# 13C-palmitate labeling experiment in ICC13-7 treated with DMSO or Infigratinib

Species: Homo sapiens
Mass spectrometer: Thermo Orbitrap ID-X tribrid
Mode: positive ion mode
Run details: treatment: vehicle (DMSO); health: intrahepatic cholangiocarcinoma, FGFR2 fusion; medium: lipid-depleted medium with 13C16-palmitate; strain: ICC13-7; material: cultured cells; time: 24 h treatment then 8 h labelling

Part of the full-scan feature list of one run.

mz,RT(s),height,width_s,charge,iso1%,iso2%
202.078,593,8.1e2,56,-,-,-
411.264,598,5.4e3,24,-,-,-
433.181,598,3.5e3,78,-,-,-
427.222,598,2.7e3,19,-,-,-
427.186,602,5.2e5,18,1,17,4
429.192,602,2.8e5,18,1,12,7
239.106,602,5.8e4,18,1,7,4
418.185,602,2.2e4,33,1,15,-
400.211,602,6.5e3,23,-,-,-
412.105,607,3.6e4,23,-,-,-
424.248,607,1.8e4,18,-,-,-
414.100,607,1.6e4,18,-,-,-
429.246,607,1.5e4,47,-,-,-
387.124,607,4.1e3,111,-,-,-
369.113,607,1.9e3,111,-,-,-
389.121,607,1.1e3,111,-,-,-
404.195,612,1.4e5,41,-,-,-
405.134,612,1.1e5,41,-,-,-
413.165,612,8.6e4,23,1,12,5
410.153,612,6.6e4,32,-,-,-
430.191,612,6.4e4,41,1,30,-
423.208,612,4.0e4,37,-,-,-
425.139,612,3.2e4,41,-,-,-
415.216,612,2.6e4,18,-,-,-
412.168,612,2.3e4,37,-,-,-
410.149,612,2.1e4,41,-,-,-
405.101,612,2.1e4,37,-,-,-
432.226,612,1.9e4,14,-,-,-
406.174,612,1.7e4,18,-,-,-
414.187,612,9.0e3,46,-,-,-
434.131,612,7.7e3,23,-,-,-
432.152,612,7.0e3,32,-,-,-
412.084,612,6.9e3,18,-,-,-
416.262,612,6.9e3,18,-,-,-
422.707,612,5.6e3,18,-,-,-
438.157,612,4.4e3,37,-,-,-
407.146,612,4.0e3,18,-,-,-
395.154,612,2.5e3,37,1,17,-
377.143,612,1.9e3,37,-,-,-
435.146,616,2.0e5,37,1,15,-
401.200,616,7.5e4,27,1,16,-
434.150,616,4.4e4,23,-,-,-
402.196,616,2.5e4,27,-,-,-
413.200,616,1.8e4,27,-,-,-
403.179,616,1.6e4,27,-,-,-
416.175,616,1.6e4,41,-,-,-
429.110,616,1.5e4,14,-,-,-
408.238,616,1.3e4,27,-,-,-
428.194,616,1.3e4,23,-,-,-
432.116,616,1.3e4,23,-,-,-
424.191,616,1.2e4,32,-,-,-
430.210,616,1.1e4,18,-,-,-
400.244,616,1.1e4,37,-,-,-
418.191,616,1.1e4,32,-,-,-
439.071,616,1.0e4,23,-,-,-
409.270,616,9.4e3,23,-,-,-
416.195,616,8.0e3,28,-,-,-
400.200,616,6.9e3,23,-,-,-
430.316,616,6.3e3,23,-,-,-
415.136,616,6.1e3,27,-,-,-
422.254,616,5.6e3,18,-,-,-
416.156,616,5.5e3,23,-,-,-
405.141,616,5.4e3,37,-,-,-
438.271,616,5.4e3,27,-,-,-
420.144,616,5.0e3,32,-,-,-
420.135,616,3.4e3,18,-,-,-
427.161,621,2.1e6,37,1,13,3
428.160,621,7.4e4,37,-,-,-
402.179,621,3.6e4,23,-,-,-
420.198,621,2.3e4,41,-,-,-
429.122,621,1.3e4,23,-,-,-
415.180,621,1.3e4,27,-,-,-
428.175,621,1.0e4,32,-,-,-
409.130,621,9.7e3,27,-,-,-
423.182,621,9.1e3,27,-,-,-
433.192,621,8.8e3,18,-,-,-
439.703,621,6.6e3,23,-,-,-
416.214,621,5.1e3,46,-,-,-
438.181,621,4.0e3,23,-,-,-
401.162,621,2.9e3,27,-,-,-
409.150,625,5.2e5,37,1,14,4
434.205,625,2.1e5,46,1,8,-
439.201,625,3.5e4,37,2,28,-
404.175,625,2.4e4,37,1,29,-
421.185,625,2.3e4,46,-,-,-
405.198,625,1.9e4,46,-,-,-
427.180,625,1.8e4,37,-,-,-
414.196,625,1.4e4,27,-,-,-
436.175,625,1.3e4,18,-,-,-
412.178,625,1.2e4,23,-,-,-
406.138,625,1.0e4,37,-,-,-
420.190,625,9.1e3,37,-,-,-
416.374,625,8.9e3,37,1,46,-
404.201,625,8.8e3,32,-,-,-
405.194,625,8.6e3,32,-,-,-
425.145,625,7.7e3,37,-,-,-
436.146,625,7.4e3,32,-,-,-
426.187,625,6.8e3,46,-,-,-
431.384,625,5.6e3,32,-,-,-
429.699,625,3.2e3,23,-,-,-
408.149,630,1.5e5,23,1,12,2
413.165,630,7.4e4,18,1,9,6
426.160,630,6.9e4,23,-,-,-
415.185,630,4.6e4,37,2,40,-
403.185,630,3.5e4,37,2,27,-
407.153,630,3.0e4,23,-,-,-
403.230,630,2.6e4,18,-,-,-
425.163,630,1.9e4,27,-,-,-
407.173,630,1.3e4,37,-,-,-
405.237,630,1.2e4,14,-,-,-
422.161,630,1.0e4,37,-,-,-
437.143,630,7.0e3,32,-,-,-
414.142,630,6.7e3,41,-,-,-
431.150,630,6.2e3,37,-,-,-
409.192,630,5.6e3,27,-,-,-
405.108,630,3.4e3,23,-,-,-
407.131,635,4.3e4,41,-,-,-
412.115,635,4.1e4,27,1,20,27
422.165,635,2.8e4,23,1,37,20
433.193,635,1.1e4,27,-,-,-
415.230,635,9.5e3,18,-,-,-
421.147,635,8.4e3,32,-,-,-
421.193,635,7.0e3,27,-,-,-
417.235,635,6.7e3,27,-,-,-
439.219,635,6.7e3,46,-,-,-
417.134,635,6.5e3,37,-,-,-
415.219,635,6.5e3,41,-,-,-
419.316,635,6.0e3,41,-,-,-
425.193,635,4.9e3,27,-,-,-
427.216,635,4.7e3,32,-,-,-
401.262,635,4.6e3,41,-,-,-
428.116,635,4.3e3,18,-,-,-
431.122,635,3.1e3,60,-,-,-
277.137,635,1.5e3,27,-,-,-
433.201,639,1.6e6,46,-,-,-
421.202,639,1.2e6,23,1,26,-
434.198,639,6.0e4,41,1,17,9
422.199,639,4.7e4,23,-,-,-
408.134,639,4.0e4,14,-,-,-
418.210,639,3.2e4,23,-,-,-
406.182,639,2.1e4,41,1,19,-
411.111,639,1.1e4,23,-,-,-
434.247,639,8.2e3,46,-,-,-
349.169,639,2.3e3,41,-,-,-
417.088,644,2.6e4,14,-,-,-
431.107,644,2.0e4,23,-,-,-
435.152,644,1.9e4,27,-,-,-
425.090,644,1.1e4,18,-,-,-
433.114,644,7.7e3,14,-,-,-
361.169,644,5.2e3,46,1,12,-
373.169,644,3.6e3,46,1,13,-
289.137,644,3.1e3,27,1,8,-
301.137,644,1.6e3,27,1,10,-
235.061,644,8.4e2,14,-,-,-
435.208,648,5.9e4,23,1,18,-
410.141,648,1.6e4,23,-,-,-
426.195,648,5.0e3,55,-,-,-
400.211,653,3.9e4,14,-,-,-
403.158,653,2.9e4,14,-,-,-
422.193,653,1.4e4,14,-,-,-
405.156,653,9.2e3,27,-,-,-
239.106,653,8.6e2,23,-,-,-
419.075,657,2.6e4,19,-,-,-
420.180,657,2.4e4,19,1,36,11
429.110,657,1.5e4,19,-,-,-
401.101,657,8.7e3,23,-,-,-
400.115,662,3.6e5,19,1,26,6
423.110,662,2.0e5,14,-,-,-
402.122,662,1.5e5,19,1,26,17
414.131,662,9.0e4,19,1,23,-
434.053,662,7.4e4,19,1,16,36
408.169,662,4.1e4,19,1,17,-
432.170,662,3.9e4,14,1,15,-
437.126,662,3.2e4,23,-,-,-
404.180,662,2.6e4,14,1,9,56
416.089,662,2.4e4,19,-,-,-
429.122,662,1.5e4,23,-,-,-
416.080,662,1.4e4,23,-,-,-
411.111,662,1.3e4,19,-,-,-
411.130,662,8.6e3,23,-,-,-
417.141,662,8.2e3,19,-,-,-
438.055,662,6.8e3,19,-,-,-
426.073,662,4.4e3,19,-,-,-
416.164,662,4.2e3,23,-,-,-
422.123,662,3.8e3,28,-,-,-
431.249,662,3.2e3,57,-,-,-
427.161,667,1.0e6,19,1,13,3
409.150,667,3.1e5,28,1,12,-
410.099,667,1.2e5,24,1,23,28
418.155,667,1.1e5,19,-,-,-
405.134,667,6.2e4,38,-,-,-
435.146,667,5.0e4,28,-,-,-
428.160,667,4.1e4,19,1,38,-
428.110,667,2.2e4,56,1,22,-
417.271,667,1.5e4,14,-,-,-
432.144,667,1.4e4,14,-,-,-
431.174,667,1.1e4,28,-,-,-
438.155,667,9.9e3,24,-,-,-
401.184,667,9.2e3,38,-,-,-
414.113,667,6.7e3,33,-,-,-
402.234,667,5.1e3,42,-,-,-
432.245,667,4.5e3,19,-,-,-
403.180,667,2.7e3,33,-,-,-
408.175,667,2.3e3,52,-,-,-
436.175,671,5.6e5,19,1,16,5
404.195,671,7.3e4,48,1,17,-
439.101,671,3.8e4,24,-,-,-
413.165,671,2.5e4,29,-,-,-
413.184,671,2.3e4,48,1,22,-
415.216,671,1.5e4,24,-,-,-
416.206,671,1.0e4,14,-,-,-
427.136,671,7.2e3,48,1,40,-
408.142,671,6.3e3,47,-,-,-
417.196,671,5.7e3,29,-,-,-
403.687,671,4.4e3,29,-,-,-
402.246,671,3.5e3,48,-,-,-
428.286,671,2.9e3,62,-,-,-
369.113,671,1.2e3,39,1,14,-
383.173,671,8.4e2,58,-,-,-
406.128,676,5.5e5,43,-,-,-
408.135,676,1.4e5,43,1,35,20
417.209,676,1.1e5,19,-,-,-
408.124,676,2.2e4,43,-,-,-
430.191,676,2.1e4,34,1,37,-
419.216,676,2.0e4,19,-,-,-
401.122,676,1.0e4,24,-,-,-
424.193,676,8.8e3,14,-,-,-
427.167,676,5.4e3,52,-,-,-
428.174,676,5.4e3,28,-,-,-
428.152,676,3.4e3,39,-,-,-
255.101,676,2.8e3,24,-,-,-
402.667,676,2.6e3,34,-,-,-
400.127,676,2.2e3,28,-,-,-
433.139,676,2.1e3,43,-,-,-
424.158,676,1.9e3,48,-,-,-
434.180,681,3.2e5,14,1,13,-
424.138,681,5.6e4,49,1,35,29
429.201,681,4.8e4,19,1,14,16
419.150,681,1.4e4,48,1,27,-
407.173,681,7.5e3,29,-,-,-
430.117,681,6.4e3,43,-,-,-
420.190,681,5.1e3,39,-,-,-
425.197,681,4.9e3,48,-,-,-
407.125,681,4.7e3,48,-,-,-
420.046,681,4.7e3,76,-,-,-
405.209,681,3.7e3,14,-,-,-
428.382,681,2.5e3,58,-,-,-
408.368,681,2.3e3,34,-,-,-
412.137,681,2.0e3,19,-,-,-
272.127,681,1.0e3,19,-,-,-
395.154,681,9.1e2,34,1,18,-
406.134,686,2.0e4,62,1,28,-
419.225,686,8.3e3,24,1,37,-
412.168,686,7.8e3,34,-,-,-
401.177,686,6.7e3,20,-,-,-
410.167,686,6.4e3,24,-,-,-
429.195,686,5.0e3,34,-,-,-
413.201,686,3.6e3,30,-,-,-
406.120,686,3.3e3,24,-,-,-
438.271,686,3.2e3,42,-,-,-
384.150,686,7.5e2,24,1,18,-
418.210,691,1.2e4,24,-,-,-
432.226,691,4.3e3,39,-,-,-
427.161,696,2.0e5,20,-,-,-
401.214,696,6.4e4,25,1,22,21
403.230,696,2.8e4,25,1,16,-
422.123,696,4.2e3,25,-,-,-
433.284,696,3.6e3,67,-,-,-
422.043,696,3.3e3,54,-,-,-
414.216,696,2.6e3,39,-,-,-
404.112,701,6.5e3,49,-,-,-
410.176,701,5.4e3,44,-,-,-
408.143,706,3.7e5,15,-,-,-
410.150,706,9.1e4,20,1,37,17
430.230,706,1.2e4,20,-,-,-
414.211,706,5.2e3,25,-,-,-
258.110,711,1.4e4,20,-,-,-
410.139,711,1.0e4,25,-,-,-
202.078,711,1.2e3,24,-,-,-
394.947,711,1.1e3,24,-,-,-
283.050,711,7.7e2,29,-,-,-
405.635,716,8.2e4,19,-,-,-
406.137,716,1.9e4,34,-,-,-
338.050,716,9.0e3,39,-,-,-
340.047,716,7.5e3,39,-,-,-
336.053,716,4.8e3,39,-,-,-
342.044,716,3.2e3,39,-,-,-
400.938,716,1.6e3,30,-,-,-
285.047,716,1.2e3,39,-,-,-
396.944,716,1.0e3,24,-,-,-
287.044,716,8.6e2,39,-,-,-
401.159,720,6.7e4,14,-,-,-
411.162,720,5.6e4,14,1,34,-
435.084,720,5.8e3,18,-,-,-
414.065,720,4.8e3,28,-,-,-
280.092,720,1.6e3,19,-,-,-
202.078,720,1.2e3,32,-,-,-
437.188,725,1.4e4,28,-,-,-
405.092,725,4.1e3,27,-,-,-
431.192,729,5.0e3,23,-,-,-
427.161,734,8.0e5,18,1,13,1
409.150,734,2.3e5,18,1,13,9
422.205,734,1.2e5,18,1,14,-
405.209,734,9.3e4,14,1,16,8
418.155,734,7.7e4,18,-,-,-
405.134,734,5.3e4,23,-,-,-
432.170,734,3.4e4,23,1,11,-
412.143,734,3.0e4,23,-,-,-
404.168,734,2.8e4,18,1,15,-
436.221,734,2.5e4,18,-,-,-
413.184,734,2.4e4,18,-,-,-
428.160,734,2.2e4,18,-,-,-
425.139,734,1.9e4,18,1,23,28
407.131,734,1.9e4,18,-,-,-
419.150,734,1.7e4,18,1,24,39
401.184,734,1.6e4,14,-,-,-
405.107,734,1.6e4,18,-,-,-
438.128,734,1.4e4,14,-,-,-
439.065,734,1.2e4,14,-,-,-
413.089,734,1.2e4,14,-,-,-
417.159,734,1.2e4,32,-,-,-
425.184,734,1.1e4,23,-,-,-
423.205,734,1.1e4,18,-,-,-
418.210,734,9.8e3,14,-,-,-
413.139,734,9.6e3,18,-,-,-
420.190,734,8.1e3,18,-,-,-
369.158,734,8.1e3,18,1,15,-
433.201,734,7.6e3,14,-,-,-
416.373,734,7.1e3,41,1,27,-
351.147,734,4.9e3,18,1,4,-
400.244,734,4.8e3,23,-,-,-
401.214,734,4.4e3,32,-,-,-
416.225,734,3.6e3,32,-,-,-
387.124,734,2.8e3,23,1,11,30
387.168,734,2.6e3,18,-,-,-
365.163,734,1.8e3,18,-,-,-
369.113,734,1.5e3,18,1,17,-
383.173,734,1.1e3,18,-,-,-
379.123,734,9.1e2,14,-,-,-
413.165,738,1.8e5,18,1,14,3
430.191,738,1.5e5,18,1,15,4
404.195,738,1.5e5,18,1,14,2
418.160,738,4.2e4,14,1,16,10
434.149,738,4.2e4,18,-,-,-
427.180,738,2.7e4,18,-,-,-
429.194,738,2.0e4,18,-,-,-
412.168,738,1.8e4,23,-,-,-
423.110,738,1.6e4,14,-,-,-
400.144,738,1.2e4,14,-,-,-
436.084,738,1.2e4,27,-,-,-
426.141,738,8.0e3,14,-,-,-
428.175,738,6.7e3,18,-,-,-
405.195,738,6.7e3,18,-,-,-
395.154,738,6.3e3,18,1,16,10
412.180,738,6.1e3,27,-,-,-
433.193,738,4.2e3,18,-,-,-
377.143,738,3.9e3,18,-,-,-
415.080,738,3.2e3,27,-,-,-
414.160,738,2.6e3,23,-,-,-
425.143,738,2.5e3,27,-,-,-
403.230,738,1.7e3,59,-,-,-
391.159,738,1.2e3,18,-,-,-
394.158,738,8.3e2,18,-,-,-
413.149,743,6.1e4,18,-,-,-
412.165,743,3.3e4,18,-,-,-
437.112,743,2.1e4,14,-,-,-
402.210,743,1.5e4,18,-,-,-
412.152,743,1.0e4,14,-,-,-
293.146,743,9.1e3,18,-,-,-
413.103,743,8.7e3,23,-,-,-
400.099,743,7.1e3,32,1,33,-
433.185,743,4.9e3,27,-,-,-
432.220,743,4.3e3,23,-,-,-
403.140,743,3.7e3,14,-,-,-
439.196,743,3.5e3,23,-,-,-
420.023,743,2.6e3,32,-,-,-
434.144,747,7.8e5,18,1,46,5
415.130,747,1.1e5,18,1,13,-
401.150,747,9.6e4,14,-,-,-
401.158,747,2.4e4,14,-,-,-
414.133,747,1.6e4,18,1,42,86
423.116,747,1.5e4,14,-,-,-
407.139,747,1.0e4,14,-,-,-
437.101,747,1.0e4,14,-,-,-
426.097,747,9.8e3,18,-,-,-
411.128,747,8.0e3,23,-,-,-
419.133,747,4.6e3,27,-,-,-
417.154,747,3.2e3,32,-,-,-
426.241,747,3.0e3,18,-,-,-
421.194,747,2.1e3,32,-,-,-
420.128,752,2.6e5,18,1,11,20
415.091,752,3.0e4,14,1,11,-
401.114,752,2.1e4,18,-,-,-
404.112,752,1.6e4,32,1,22,-
435.096,752,1.0e4,14,-,-,-
412.098,752,9.6e3,23,-,-,-
435.114,752,8.9e3,14,-,-,-
401.126,752,8.8e3,27,-,-,-
432.156,752,8.6e3,27,-,-,-
419.144,752,4.7e3,27,-,-,-
